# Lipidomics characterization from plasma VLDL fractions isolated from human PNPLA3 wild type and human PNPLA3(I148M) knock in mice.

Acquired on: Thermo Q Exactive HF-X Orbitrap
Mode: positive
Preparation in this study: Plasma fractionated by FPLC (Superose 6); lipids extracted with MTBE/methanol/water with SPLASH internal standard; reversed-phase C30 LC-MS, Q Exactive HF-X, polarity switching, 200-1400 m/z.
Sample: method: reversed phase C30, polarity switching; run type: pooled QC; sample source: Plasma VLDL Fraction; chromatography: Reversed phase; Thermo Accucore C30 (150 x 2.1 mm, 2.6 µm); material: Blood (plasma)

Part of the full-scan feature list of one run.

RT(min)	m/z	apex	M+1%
1.00	202.180	2.7e6	12
1.01	241.083	4.8e6	9
1.01	226.084	3.4e6	7
1.01	222.052	1.4e6	10
1.01	254.115	9.6e5	-
1.01	208.154	9.0e5	8
1.01	256.175	8.6e5	-
1.01	305.157	8.0e5	13
1.01	217.104	1.3e7	8
1.01	244.034	3.9e6	9
1.01	261.130	2.9e6	11
1.01	239.149	1.4e6	11
1.01	225.063	1.0e6	-
1.02	327.250	9.8e5	-
1.05	203.008	3.2e6	-
1.06	239.111	8.2e5	-
1.06	212.149	7.4e5	9
1.07	231.120	7.6e5	11
1.08	213.109	7.4e5	9
1.08	215.125	6.7e6	10
1.08	243.120	8.8e5	-
1.12	257.136	4.9e6	12
1.12	273.167	3.9e6	13
1.12	233.078	2.0e6	-
1.12	251.185	1.5e6	-
1.12	235.154	8.1e5	-
1.12	229.141	4.4e6	11
1.12	271.151	1.0e6	12
1.12	252.180	8.8e5	9
1.14	224.185	1.8e6	-
1.14	315.177	8.2e5	12
1.15	299.110	2.1e7	13
1.15	207.159	2.6e6	-
1.16	277.128	4.0e6	14
1.16	294.154	2.9e6	-
1.19	261.109	6.7e6	-
1.22	262.113	9.5e5	11
1.23	322.186	2.9e6	14
1.23	279.093	8.1e5	22
1.24	228.196	1.3e6	-
1.29	207.170	1.2e6	-
1.32	317.136	1.1e6	21
1.35	299.182	9.3e5	16
1.39	332.149	1.9e6	20
1.39	225.196	1.3e6	16
1.40	244.206	1.1e7	17
1.40	337.104	6.6e6	21
1.40	249.206	8.9e5	-
1.40	315.122	8.3e5	-
1.41	360.180	9.6e5	-
1.57	230.248	9.8e5	16
1.64	306.263	2.4e6	19
1.78	343.154	2.0e6	22
1.79	365.136	7.0e6	22
1.79	360.180	2.9e6	24
1.79	388.211	2.1e6	25
1.88	267.172	3.8e6	15
1.97	399.250	9.3e5	25
2.00	324.216	8.2e5	20
2.01	279.159	3.2e6	18
2.01	301.141	7.2e5	22
2.11	431.420	4.9e6	28
2.27	457.436	4.1e6	31
2.27	494.324	7.2e5	26
2.29	568.340	1.8e6	34
2.32	425.214	8.6e5	-
2.33	403.232	8.4e5	25
2.42	544.340	3.3e6	30
2.48	214.216	1.2e6	-
2.49	380.337	1.0e6	-
2.51	520.340	7.9e6	29
2.54	336.310	8.5e5	21
2.88	480.157	9.6e5	-
3.06	459.451	4.7e6	30
3.11	600.468	7.6e5	38
3.16	496.339	4.7e7	-
3.16	498.345	2.3e6	14
3.16	556.441	8.5e5	38
3.16	518.321	8.3e5	30
3.18	497.343	1.3e7	-
3.20	512.415	8.2e5	34
3.26	468.389	8.1e5	30
3.36	529.399	3.0e7	30
3.36	528.393	1.9e6	-
3.36	464.358	1.7e6	28
3.38	284.294	2.4e6	-
3.39	522.355	8.3e6	30
3.50	487.352	1.9e6	25
3.53	488.288	7.3e5	36
3.85	636.423	1.5e6	37
4.34	371.101	2.7e6	30
4.35	554.176	4.7e6	50
4.35	559.131	1.2e6	-
4.49	524.371	2.2e6	26
4.71	628.499	8.4e5	35
4.78	584.473	8.7e5	37
4.85	540.447	1.0e6	-
4.86	354.300	1.0e6	19
4.91	524.371	2.7e7	28
4.93	496.420	9.9e5	-
5.03	452.394	8.0e5	32
6.08	649.124	8.4e5	49
6.09	628.195	8.6e6	60
6.09	633.150	2.0e6	57
6.09	371.101	1.3e6	27
6.43	284.294	2.7e6	21
6.83	391.284	2.6e6	28
6.83	413.266	2.0e6	28
6.83	436.342	8.5e5	35
6.91	658.510	7.7e5	-
6.93	538.144	1.4e6	49
6.95	393.297	1.0e6	24
7.18	789.682	9.8e5	-
7.32	701.619	1.5e7	51
7.32	718.646	7.5e5	-
7.33	699.603	8.8e5	-
7.34	723.601	6.8e6	50
7.34	745.657	7.4e5	-
7.34	746.678	1.9e6	49
7.38	702.213	1.4e7	69
7.38	729.224	1.4e6	39
7.40	681.650	6.0e6	51
7.40	707.169	3.0e6	63
7.40	723.142	1.1e6	72
7.41	703.630	4.8e6	39
7.66	312.325	8.0e5	26
7.99	338.341	1.4e6	-
8.24	612.163	3.2e6	57
8.57	776.232	1.3e7	70
8.57	779.231	3.6e6	-
8.57	782.188	2.1e6	-
8.57	783.186	1.7e6	-
8.58	798.162	8.1e5	-
8.58	803.243	1.1e6	57
8.59	778.231	7.5e6	-
8.60	781.188	3.0e6	-
8.60	780.229	1.6e6	-
8.60	797.161	1.1e6	-
8.60	784.186	8.4e5	-
9.45	686.182	3.5e6	63
9.84	855.206	2.4e6	77
9.84	877.262	7.1e5	73
9.84	850.251	1.0e7	82
9.84	871.180	1.1e6	84
10.23	657.592	1.9e6	-
10.28	679.574	1.3e6	-
10.34	658.596	1.0e6	49
10.49	801.598	1.2e6	44
10.60	701.561	1.7e6	41
10.60	804.553	1.2e6	49
10.82	760.200	1.6e6	67
10.94	801.598	1.4e6	50
10.94	536.165	1.1e6	48
10.98	830.569	1.9e6	52
10.99	780.553	1.4e6	53
11.09	924.270	7.1e6	-
11.09	925.270	6.7e6	84
11.09	929.224	1.4e6	92
11.09	945.199	7.3e5	85
11.21	756.553	4.6e6	46
11.22	689.558	7.3e5	45
11.26	494.565	1.4e6	38
11.34	806.569	4.7e6	51
11.50	780.554	2.2e6	47
11.57	782.569	5.9e6	47
11.61	784.576	8.1e5	-
11.90	327.250	9.6e5	-
11.94	756.554	2.9e6	43
11.94	744.554	1.1e6	-
12.04	702.651	3.6e6	42
12.09	687.634	6.2e6	39
12.14	703.575	1.5e7	42
12.15	665.655	7.6e6	-
12.15	709.612	2.7e6	-
12.15	744.669	8.4e5	-
12.16	731.686	2.9e6	-
12.16	806.658	1.0e6	50
12.16	806.638	8.9e5	-
12.18	810.582	7.9e5	-
12.19	729.661	3.8e6	-
12.19	770.690	1.1e6	-
12.19	769.691	9.8e5	-
12.19	743.676	9.8e5	-
12.19	667.661	9.8e5	-
12.20	806.569	1.5e8	51
12.20	707.606	2.0e7	50
12.20	686.627	1.1e7	-
12.20	773.687	5.7e6	48
12.20	745.693	1.2e6	16
12.20	201.643	1.1e6	20
12.20	859.760	1.1e6	70
12.20	732.689	9.4e5	26
12.20	834.218	8.9e5	65
12.21	730.684	4.9e6	-
12.22	201.637	1.3e6	-
12.23	685.624	2.3e7	-
12.23	828.551	4.9e6	50
12.23	667.613	1.6e6	-
12.23	755.555	9.3e5	-
12.25	666.658	3.9e6	-
12.26	1003.237	1.0e6	-
12.26	854.566	9.2e5	56
12.26	668.616	7.6e5	-
12.26	1026.302	9.6e5	85
12.27	376.395	7.3e6	34
12.28	832.584	2.5e7	51
12.28	1005.241	1.1e6	60
12.29	998.288	5.9e6	89
12.29	1004.240	9.4e5	-
12.29	1025.299	8.5e5	-
12.31	267.106	5.6e6	-
12.31	239.111	4.8e6	10
12.31	760.628	3.9e6	41
12.31	211.116	8.3e5	-
12.32	738.646	1.3e8	46
12.32	225.095	2.8e6	7
12.32	253.165	7.4e5	-
12.34	737.640	6.0e6	-
12.34	253.090	5.1e6	9
12.35	369.351	1.0e7	29
12.36	764.543	2.9e6	44
12.37	570.547	2.3e7	40
12.37	742.560	6.6e6	44
12.37	830.624	1.2e6	-
12.37	521.504	1.0e6	-
12.38	759.587	3.2e7	46
12.38	569.540	1.4e6	-
12.41	732.553	3.5e6	42
12.43	610.184	1.2e7	56
12.49	764.521	3.5e6	46
12.57	745.656	1.1e6	-
12.57	782.569	1.6e8	49
12.57	804.551	5.9e6	48
12.59	790.537	8.6e5	-
12.61	830.566	7.7e5	-
12.65	810.591	3.6e6	-
12.68	808.585	2.5e7	51
12.68	704.633	1.1e6	-
12.68	811.593	8.1e5	-
12.73	820.585	8.2e5	-
12.80	758.569	3.1e8	47
12.80	780.551	1.3e7	51
12.81	769.560	1.7e6	69
12.81	781.052	9.9e5	-
12.84	758.488	1.9e6	-
12.84	758.504	1.7e6	-
12.85	789.682	1.2e6	54
12.88	752.522	2.6e6	-
12.88	740.522	1.2e6	52
12.88	787.594	8.3e5	22
12.90	784.584	3.0e7	45
12.90	751.517	5.2e6	-
12.90	522.597	4.2e6	42
12.91	837.590	8.2e5	-
12.92	707.491	1.2e6	-
12.92	834.603	8.2e5	52
12.93	681.483	3.0e6	-
12.93	747.522	1.9e6	-
12.93	726.462	9.8e5	-
12.93	724.517	7.5e5	32
12.95	663.453	7.7e6	48
12.96	723.513	1.5e6	-
12.96	748.523	1.4e6	39
12.97	680.480	6.4e6	-
12.97	685.435	3.4e6	47
12.99	708.513	3.0e6	52
12.99	766.538	1.0e6	-
12.99	682.486	7.3e5	-
13.03	217.104	7.4e5	-
13.05	327.250	9.3e5	-
13.09	820.586	1.3e6	50
13.09	704.634	1.2e6	25
13.10	343.172	9.4e5	-
13.13	716.522	7.6e5	47
13.15	753.675	1.9e6	48
13.15	796.584	8.4e5	-
13.18	753.613	2.6e8	45
13.18	775.594	1.0e7	44
13.18	756.622	5.6e6	18
13.18	764.602	1.3e6	71
13.21	755.619	3.0e7	-
13.21	752.607	1.7e7	-
13.21	904.590	8.3e6	54
13.21	627.534	2.6e6	-
13.21	887.564	1.7e6	62
13.22	777.602	1.3e6	-
13.22	909.546	8.7e5	59
13.22	754.535	7.9e5	-
13.23	628.537	9.3e5	30
13.23	774.688	7.3e5	-
13.24	784.584	1.9e7	49
13.24	789.682	1.3e6	56
13.25	792.590	1.5e6	51
13.25	746.569	9.9e5	-
13.27	745.656	1.1e6	-
13.29	729.660	8.5e5	-
13.29	818.606	9.6e5	46
13.30	748.527	2.1e6	45
13.30	725.608	1.1e6	22
13.37	810.599	2.3e6	48
13.37	766.574	1.4e6	48
13.39	1079.259	8.1e5	56
13.40	1073.308	3.9e6	95
13.40	1072.307	3.5e6	-
13.40	772.585	1.2e6	44
13.48	796.585	2.3e6	48
13.51	711.566	4.4e6	39
13.66	712.235	1.5e6	63
13.67	684.203	6.7e7	67
13.73	772.585	3.4e6	50
13.73	768.590	2.3e6	53
13.73	794.606	1.9e6	54
13.81	713.655	1.2e6	-
13.85	735.636	1.1e6	-
13.96	856.583	7.7e5	60
13.97	834.601	3.6e7	53
13.97	744.590	8.1e5	-
13.99	731.606	1.4e6	-
14.02	734.569	8.4e6	44
14.02	732.609	7.1e5	-
14.04	736.576	9.6e5	-
14.12	783.570	1.5e6	-
14.14	760.585	9.6e7	46
14.16	782.567	3.4e6	-
14.16	789.682	1.0e6	70
14.16	806.569	7.9e5	45
14.23	786.600	6.6e6	49
14.26	792.553	1.3e6	48
14.36	723.601	8.4e6	49
14.36	810.600	9.0e7	52
14.36	745.655	8.8e5	-
14.37	832.582	2.6e6	51
14.37	202.645	8.6e5	15
14.41	837.620	9.2e5	-
14.43	1146.326	2.3e6	105
14.48	983.875	2.5e7	71
14.48	1005.856	1.7e7	68
14.48	1071.938	2.3e6	70
14.48	1027.912	1.6e6	-
14.48	1042.926	9.0e5	92
14.48	1068.941	7.9e5	72
14.48	227.070	7.5e5	-
14.49	1028.930	3.2e6	69
14.50	550.628	4.7e6	45
14.50	1000.901	1.9e6	75
14.51	985.884	1.0e7	46
14.53	1021.830	9.1e5	-
14.54	963.906	6.3e6	67
14.58	786.601	1.1e8	49
14.58	808.582	3.1e6	45
14.67	768.554	2.5e6	48
14.89	744.554	1.0e6	42
14.99	337.104	7.8e5	-
15.01	788.253	8.6e5	62
15.01	836.616	8.1e5	52
15.02	758.222	7.8e7	72
15.02	785.232	4.4e6	55
15.02	811.248	1.4e6	79
15.02	829.259	1.2e6	76
15.02	774.600	8.8e5	52
15.03	812.616	9.2e6	55
15.03	787.256	8.0e5	-
15.05	776.558	1.3e6	49
15.22	746.605	1.1e6	-
15.26	824.616	9.1e5	55
15.36	778.574	1.2e6	51
15.48	800.616	1.7e6	52
15.64	785.653	1.3e6	50
15.79	762.600	1.6e6	46
15.79	759.637	9.8e5	42
15.83	790.623	1.4e6	-
15.86	788.616	1.1e7	48
15.89	811.669	3.7e6	54
15.93	610.540	1.4e6	39
15.93	605.583	1.6e6	40
16.13	785.653	1.2e6	43
16.16	903.278	1.9e6	84
16.17	900.282	8.3e5	86
16.18	832.241	5.7e7	81
16.18	859.251	5.1e6	78
16.18	885.267	2.8e6	76
16.27	814.631	8.8e5	-
16.37	799.668	8.6e5	49
16.98	906.259	4.4e7	89
16.98	933.270	3.9e6	-
16.98	973.302	9.2e5	-
16.99	813.684	1.5e7	46
16.99	934.270	3.8e6	67
16.99	959.285	2.9e6	86
16.99	977.296	2.0e6	81
16.99	974.300	1.2e6	86
17.10	649.660	1.0e6	51
17.10	691.611	3.2e6	45
17.10	669.629	1.7e6	-
17.11	686.656	2.6e6	43
17.11	757.693	9.3e5	42
17.11	671.641	8.3e5	41
17.13	714.688	9.6e5	50
17.13	670.632	8.6e5	-
17.14	369.351	1.2e6	32
